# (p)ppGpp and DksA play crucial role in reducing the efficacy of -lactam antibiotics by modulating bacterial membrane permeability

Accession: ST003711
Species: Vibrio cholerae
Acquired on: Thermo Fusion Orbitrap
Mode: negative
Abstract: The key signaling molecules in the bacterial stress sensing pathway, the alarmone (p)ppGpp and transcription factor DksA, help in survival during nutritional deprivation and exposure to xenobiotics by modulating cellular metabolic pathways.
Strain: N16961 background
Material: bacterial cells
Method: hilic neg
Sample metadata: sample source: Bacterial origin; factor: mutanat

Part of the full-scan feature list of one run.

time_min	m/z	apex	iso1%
7.14	590.814	2.4e4	-
7.14	644.801	2.1e4	-
7.14	143.970	2.1e4	-
7.14	478.839	2.0e4	-
7.14	156.469	2.0e4	-
7.14	536.863	1.9e4	-
7.14	546.824	1.8e4	-
7.14	241.085	1.7e4	-
7.14	230.924	1.6e4	-
7.14	690.789	1.6e4	-
7.14	212.957	1.5e4	-
7.14	380.880	1.4e4	-
7.14	592.812	1.2e4	-
7.14	226.937	1.2e4	-
7.14	326.912	1.2e4	-
7.14	674.775	1.1e4	-
7.14	438.886	1.1e4	-
7.14	256.947	9.8e3	-
7.14	412.862	9.2e3	-
7.14	548.821	8.7e3	-
7.14	528.832	6.8e3	-
7.17	882.766	5.5e4	-
7.17	134.943	5.5e4	-
7.17	114.980	5.5e4	-
7.17	650.854	4.6e4	-
7.17	356.941	4.5e4	-
7.17	454.918	4.4e4	-
7.17	476.842	4.3e4	-
7.17	426.878	4.2e4	-
7.17	770.773	4.1e4	-
7.17	139.975	3.9e4	-
7.17	298.917	3.6e4	-
7.17	688.791	3.4e4	-
7.17	354.925	3.3e4	-
7.17	786.768	3.2e4	-
7.17	286.890	3.1e4	-
7.17	422.891	3.1e4	-
7.17	576.817	3.1e4	-
7.17	552.876	2.7e4	-
7.17	690.807	2.7e4	-
7.17	412.908	2.5e4	-
7.17	662.767	2.4e4	-
7.17	590.850	2.4e4	-
7.17	386.865	2.3e4	-
7.17	454.899	2.3e4	-
7.17	742.778	2.3e4	-
7.17	482.844	2.3e4	-
7.17	788.766	2.2e4	-
7.17	564.790	2.1e4	-
7.17	634.841	2.1e4	-
7.17	510.884	2.1e4	-
7.17	160.993	2.0e4	-
7.17	868.750	2.0e4	-
7.17	524.855	2.0e4	-
7.17	592.830	2.0e4	-
7.17	314.931	1.9e4	-
7.17	772.772	1.7e4	-
7.17	484.842	1.7e4	-
7.17	658.779	1.6e4	-
7.17	187.001	1.5e4	-
7.17	824.724	1.5e4	-
7.17	624.811	1.4e4	-
7.17	314.885	1.3e4	-
7.17	97.977	1.1e4	-
7.17	580.822	1.1e4	-
7.17	390.901	1.1e4	-
7.17	560.803	1.0e4	-
7.17	774.750	1.0e4	-
7.17	494.853	9.7e3	-
7.17	636.839	9.6e3	-
7.17	772.752	9.3e3	-
7.17	151.061	9.2e3	-
7.17	676.775	9.1e3	-
7.17	762.742	8.8e3	-
7.17	282.903	8.8e3	-
7.17	353.210	7.7e3	-
7.17	728.763	6.6e3	-
7.17	626.809	5.0e3	-
7.20	670.838	3.8e4	-
7.20	630.903	2.0e4	-
7.26	346.974	5.0e4	-
7.29	119.017	5.9e4	-
7.29	227.005	5.7e4	-
7.29	178.973	4.8e4	-
7.29	320.971	3.5e4	-
7.29	141.114	3.1e4	-
7.29	143.991	2.4e4	-
7.29	314.969	2.0e4	-
7.29	141.052	1.2e4	-
7.32	282.958	4.1e4	-
7.32	714.954	3.9e4	-
7.32	579.967	3.8e4	-
7.32	260.976	3.7e4	-
7.32	802.954	2.8e4	-
7.32	84.991	2.6e4	-
7.32	550.949	2.5e4	-
7.32	600.971	2.5e4	-
7.32	598.955	2.3e4	-
7.32	628.982	2.0e4	-
7.35	142.996	4.5e4	-
